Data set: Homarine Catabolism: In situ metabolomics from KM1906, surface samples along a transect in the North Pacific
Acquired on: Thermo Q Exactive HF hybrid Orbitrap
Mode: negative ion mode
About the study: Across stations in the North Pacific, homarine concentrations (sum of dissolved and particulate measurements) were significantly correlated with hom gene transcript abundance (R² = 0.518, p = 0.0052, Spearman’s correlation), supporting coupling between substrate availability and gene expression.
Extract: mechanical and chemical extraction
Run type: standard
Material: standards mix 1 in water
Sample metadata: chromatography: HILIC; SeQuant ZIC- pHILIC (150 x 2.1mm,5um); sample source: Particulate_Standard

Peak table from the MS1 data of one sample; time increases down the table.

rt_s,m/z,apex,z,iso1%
809,107.049,4.7e4,-,-
810,199.007,5.4e4,-,-
810,212.937,4.4e4,-,-
811,156.000,1.9e5,-,-
811,151.039,5.3e4,-,-
811,136.978,4.3e4,-,-
811,128.034,4.0e4,-,-
812,174.974,7.4e4,-,-
813,212.235,2.5e5,-,-
813,94.931,7.3e4,-,-
813,95.028,6.5e4,-,-
813,95.028,4.6e4,-,-
814,136.051,8.1e4,-,-
814,173.977,7.7e4,-,-
815,212.240,1.7e5,-,-
815,227.026,1.1e5,-,-
816,272.924,8.8e4,-,-
816,238.949,6.1e4,-,-
816,172.007,5.6e4,-,-
816,188.954,5.3e4,-,-
816,192.911,4.7e4,-,-
817,75.008,1.3e5,-,-
817,249.970,9.8e4,-,-
817,214.934,6.7e4,-,-
817,133.051,6.5e4,-,-
817,143.071,5.3e4,-,-
817,129.055,9.0e4,-,-
818,134.035,6.6e4,-,-
818,174.961,5.6e4,-,-
819,141.965,7.3e4,-,-
819,114.019,6.3e4,-,-
820,145.051,1.7e5,-,-
820,105.045,1.4e5,-,-
820,121.051,1.3e5,-,-
820,130.040,1.2e5,-,-
820,123.055,8.2e4,-,-
820,118.040,8.0e4,-,-
820,95.024,5.8e4,-,-
822,146.024,7.2e4,-,-
823,171.067,1.3e5,-,-
823,157.051,8.5e4,-,-
823,150.066,7.8e4,-,-
824,61.027,5.2e4,-,-
824,187.097,4.7e4,-,-
825,102.988,6.1e4,-,-
827,87.044,2.1e5,-,-
828,135.970,6.1e4,-,-
828,193.973,5.7e4,-,-
828,174.974,4.9e4,-,-
828,114.934,4.2e4,-,-
829,136.939,1.4e5,-,-
829,220.970,6.1e4,-,-
830,212.241,1.1e5,-,-
830,118.040,6.5e4,-,-
831,235.953,4.8e4,-,-
832,105.045,1.3e5,-,-
832,148.051,1.0e5,-,-
832,134.035,8.8e4,-,-
832,208.950,8.2e4,-,-
832,81.045,6.3e4,-,-
832,143.070,4.0e4,-,-
833,109.040,3.2e5,-,-
833,91.021,2.3e5,-,-
833,145.051,1.4e5,-,-
833,92.024,1.3e5,-,-
833,82.029,1.2e5,-,-
833,82.040,8.7e4,-,-
833,122.035,8.6e4,-,-
833,123.055,7.6e4,-,-
834,463.010,6.8e4,-,-
834,95.024,6.2e4,-,-
836,227.057,8.5e4,-,-
836,131.035,6.6e4,-,-
837,199.007,5.5e4,-,-
837,76.997,4.5e4,-,-
837,188.954,6.1e4,-,-
837,93.017,4.0e4,-,-
838,71.013,7.2e4,-,-
838,61.027,5.2e4,-,-
838,103.998,4.8e4,-,-
839,61.017,3.0e5,-,-
839,212.241,1.3e5,-,-
839,94.931,6.1e4,-,-
840,63.961,7.4e4,-,-
840,114.934,6.1e4,-,-
840,174.974,5.0e4,-,-
841,129.055,6.7e4,-,-
841,96.008,6.4e4,-,-
841,214.934,5.8e4,-,-
842,194.930,1.3e5,-,-
842,138.970,6.4e4,-,-
844,61.036,5.8e4,-,-
845,227.019,1.1e5,-,-
845,151.039,5.5e4,-,-
846,184.985,2.3e5,-,-
847,120.056,2.1e5,-,-
847,92.024,1.9e5,-,-
847,105.045,1.7e5,-,-
847,121.051,1.7e5,-,-
847,65.013,1.5e5,-,-
847,150.066,1.4e5,-,-
847,134.035,1.2e5,-,-
847,176.932,1.1e5,-,-
847,95.024,8.0e4,-,-
847,111.055,6.8e4,-,-
847,74.024,4.3e4,-,-
847,173.977,6.7e4,-,-
848,118.941,1.5e5,-,-
848,249.970,6.5e4,-,-
848,154.965,5.3e4,-,-
849,98.955,2.6e5,-,-
849,137.940,2.0e5,-,-
849,135.982,8.6e4,-,-
849,224.965,7.1e4,-,-
849,98.963,5.7e4,-,-
850,212.240,8.8e4,-,-
850,214.917,7.4e4,-,-
850,142.962,6.4e4,-,-
850,188.954,4.4e4,-,-
851,138.937,7.0e4,-,-
851,112.998,5.5e4,-,-
851,134.985,4.9e4,-,-
851,71.013,4.9e4,-,-
852,152.917,1.3e5,-,-
853,145.051,2.7e5,-,-
853,91.029,2.7e5,-,-
853,136.051,1.6e5,-,-
853,118.040,1.1e5,-,-
853,130.040,1.0e5,-,-
853,123.928,4.3e4,-,-
854,210.908,7.3e4,-,-
854,219.175,6.2e4,-,-
854,157.000,4.4e4,-,-
855,237.124,7.5e4,-,-
856,311.169,8.6e4,-,-
856,157.997,5.4e4,-,-
856,61.027,4.0e4,-,-
856,61.001,1.8e5,-,-
856,252.921,7.8e4,-,-
857,192.911,4.3e4,-,-
859,211.912,3.1e5,-,-
859,61.969,5.7e4,-,-
859,135.970,4.8e4,-,-
860,325.185,8.1e4,-,-
860,151.039,5.2e4,-,-
860,114.935,4.3e4,-,-
862,174.974,7.9e4,-,-
862,463.010,7.7e4,-,-
862,423.030,7.3e4,-,-
862,272.925,6.1e4,-,-
862,123.972,4.1e4,-,-
863,171.067,1.2e5,-,-
863,157.051,1.1e5,-,-
863,134.035,1.1e5,-,-
863,118.040,9.1e4,-,-
863,95.024,6.8e4,-,-
863,103.998,5.9e4,-,-
863,224.965,5.5e4,-,-
864,166.974,1.6e5,-,-
864,81.045,9.5e4,-,-
864,123.055,8.3e4,-,-
864,110.035,8.1e4,-,-
864,96.008,7.3e4,-,-
864,150.066,6.7e4,-,-
864,107.024,5.6e4,-,-
865,78.958,2.3e5,-,-
865,123.925,4.7e4,-,-
866,206.163,6.2e4,-,-
866,293.045,4.2e4,-,-
866,222.930,5.6e4,-,-
867,288.950,7.4e4,-,-
867,123.901,7.2e4,-,-
868,100.985,2.3e5,-,-
868,258.921,8.6e4,-,-
868,129.055,7.5e4,-,-
868,249.970,6.0e4,-,-
869,212.235,2.6e5,-,-
869,212.017,9.9e4,-,-
869,180.958,8.5e4,-,-
869,102.988,7.3e4,-,-
869,94.931,6.9e4,-,-
869,61.969,5.4e4,-,-
870,227.016,1.1e5,-,-
870,112.998,6.1e4,-,-
870,190.918,4.4e4,-,-
871,212.240,1.4e5,-,-
871,283.630,6.0e4,-,-
871,219.175,4.8e4,-,-
871,151.039,4.6e4,-,-
872,211.912,2.8e5,-,-
872,235.121,6.1e4,-,-
873,87.044,2.5e5,-,-
873,105.045,9.6e4,-,-
873,135.035,7.2e4,-,-
873,193.972,5.6e4,-,-
873,227.202,5.3e4,-,-
874,141.000,2.4e5,-,-
874,112.011,8.0e4,-,-
874,123.901,7.8e4,-,-
875,215.083,6.0e4,-,-
